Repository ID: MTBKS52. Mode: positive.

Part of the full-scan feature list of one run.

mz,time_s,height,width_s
616.578,1025,2.9e1,4
623.633,1025,2.0e1,5
537.521,1025,1.6e1,4
670.636,1025,1.5e1,6
525.516,1025,1.4e1,3
545.483,1025,1.3e1,17
660.643,1026,3.5e1,11
552.554,1026,3.5e1,3
662.652,1026,3.2e1,2
605.581,1026,2.5e1,8
103.958,1026,2.4e1,17
331.204,1026,1.5e1,7
633.610,1026,2.6e1,6
215.130,1026,1.8e1,7
682.658,1026,1.7e1,3
656.613,1027,2.5e1,12
629.578,1027,1.9e1,3
681.486,1027,1.6e1,5
102.091,1027,1.5e1,5
271.161,1027,8.1e0,4
190.904,1027,7.5e0,8
257.138,1027,1.2e1,6
184.991,1027,1.2e1,6
577.537,1028,2.7e1,12
652.671,1028,2.6e1,5
111.018,1028,1.6e1,9
442.309,1028,1.0e1,4
747.538,1028,2.4e1,5
546.502,1028,2.1e1,6
498.485,1028,2.0e1,4
704.686,1028,1.6e1,4
639.550,1028,9.5e0,6
610.620,1029,3.1e1,5
548.528,1029,3.0e1,4
355.284,1029,2.3e1,3
706.697,1029,2.2e1,4
658.639,1029,2.1e1,3
124.087,1029,1.2e1,4
105.952,1029,7.6e0,5
621.613,1029,2.8e1,5
523.491,1029,1.9e1,5
401.937,1029,9.1e0,4
588.551,1030,3.5e1,5
698.222,1030,3.2e1,8
570.611,1030,1.7e1,4
420.316,1030,1.3e1,4
326.878,1030,1.1e1,7
742.695,1030,1.1e1,7
103.959,1030,3.3e1,4
628.578,1030,3.1e1,4
644.596,1030,2.8e1,3
562.528,1030,2.5e1,3
551.526,1030,2.4e1,8
217.110,1030,2.3e1,3
494.474,1030,1.7e1,6
356.281,1030,6.1e0,6
630.595,1031,3.4e1,9
589.542,1031,2.9e1,7
581.570,1031,2.5e1,3
129.991,1031,2.1e1,17
215.128,1031,2.0e1,8
102.093,1031,2.1e1,5
613.532,1031,1.8e1,6
484.495,1031,1.4e1,4
625.544,1031,1.1e1,7
304.975,1031,7.1e0,4
593.583,1032,3.1e1,7
674.668,1032,2.4e1,4
665.667,1032,1.3e1,6
678.679,1032,3.5e1,6
519.465,1032,1.5e1,4
697.647,1032,8.1e0,4
107.968,1032,5.1e0,6
648.640,1033,3.5e1,4
591.569,1033,3.1e1,6
658.625,1033,2.4e1,5
686.652,1033,2.1e1,8
359.234,1033,1.3e1,6
597.483,1033,1.1e1,5
702.696,1034,2.1e1,3
534.515,1034,2.0e1,4
566.554,1034,3.6e1,3
680.689,1034,2.3e1,5
105.957,1034,1.3e1,4
261.140,1034,5.1e0,4
487.355,1035,3.3e1,3
573.501,1035,1.5e1,5
197.973,1035,1.0e1,4
112.012,1035,7.1e0,7
692.680,1035,3.1e1,7
674.657,1035,2.9e1,6
581.576,1035,2.6e1,4
586.526,1035,1.9e1,4
226.957,1036,2.5e1,7
525.508,1036,1.8e1,4
639.564,1036,1.3e1,6
217.111,1036,3.1e1,6
510.509,1036,1.9e1,4
625.526,1036,1.0e1,4
588.545,1037,2.8e1,11
676.664,1037,2.8e1,5
574.530,1037,2.5e1,9
355.281,1037,2.3e1,10
520.483,1037,2.2e1,3
700.653,1037,2.1e1,6
673.654,1037,1.6e1,5
527.413,1037,8.1e0,4
607.585,1037,2.7e1,6
526.538,1037,2.6e1,4
564.540,1038,3.6e1,11
616.571,1038,2.8e1,5
702.676,1038,2.3e1,5
558.501,1038,1.6e1,4
704.695,1038,1.5e1,4
111.022,1038,1.4e1,5
400.316,1038,9.1e0,4
105.952,1038,7.4e0,5
576.550,1039,3.5e1,4
563.533,1039,2.9e1,6
664.661,1039,2.7e1,5
553.556,1039,2.3e1,5
640.590,1039,2.0e1,5
124.089,1039,1.3e1,5
662.669,1039,2.8e1,5
551.535,1039,2.2e1,6
378.343,1039,1.0e1,4
751.549,1039,9.1e0,3
647.609,1040,2.4e1,8
534.500,1040,2.2e1,9
584.621,1040,1.7e1,6
136.024,1040,1.3e1,12
488.393,1040,1.2e1,4
326.883,1040,1.1e1,5
491.425,1040,9.1e0,5
682.727,1040,8.0e0,3
535.495,1040,2.2e1,5
102.088,1040,1.7e1,7
454.448,1040,5.2e0,6
619.601,1041,2.7e1,5
621.614,1041,2.6e1,6
482.406,1041,1.5e1,4
250.181,1041,1.3e1,4
766.696,1041,6.4e0,7
616.577,1041,3.5e1,3
609.613,1041,2.7e1,5
599.516,1041,2.0e1,5
656.603,1041,1.9e1,3
105.956,1041,1.0e1,11
495.484,1041,7.4e0,4
593.573,1042,2.6e1,4
688.658,1042,2.3e1,8
528.546,1042,1.5e1,3
523.501,1042,1.5e1,3
147.931,1042,9.1e0,4
563.522,1042,3.0e1,4
602.565,1042,2.7e1,6
585.508,1042,1.8e1,4
149.024,1042,1.2e1,2
506.471,1042,1.1e1,3
591.566,1043,3.4e1,6
524.523,1043,2.6e1,7
525.520,1043,1.5e1,5
532.490,1043,1.5e1,3
621.440,1043,1.2e1,5
618.589,1043,3.4e1,4
583.598,1043,1.8e1,4
599.534,1043,1.7e1,6
704.695,1044,2.4e1,2
665.679,1044,1.9e1,4
730.708,1044,1.9e1,8
426.819,1044,7.1e0,6
401.961,1044,7.1e0,4
226.952,1044,2.8e1,6
575.501,1044,2.6e1,3
645.613,1044,1.4e1,3
493.456,1044,8.1e0,6
690.683,1045,3.1e1,11
635.623,1045,2.4e1,5
102.091,1045,2.2e1,5
326.872,1045,9.1e0,6
565.546,1045,3.2e1,14
632.612,1045,3.2e1,3
540.550,1045,2.6e1,6
672.642,1045,2.2e1,5
492.456,1045,1.3e1,5
729.599,1045,1.0e1,6
147.938,1045,9.9e0,6
764.523,1045,9.1e0,6
783.710,1045,7.1e0,6
602.554,1046,3.3e1,18
508.480,1046,1.8e1,9
696.646,1046,1.3e1,4
112.089,1046,1.3e1,7
603.560,1046,3.3e1,10
614.568,1046,2.3e1,4
547.489,1046,2.1e1,7
587.513,1046,1.9e1,4
611.634,1046,1.8e1,4
521.479,1046,1.7e1,5
526.534,1047,2.5e1,6
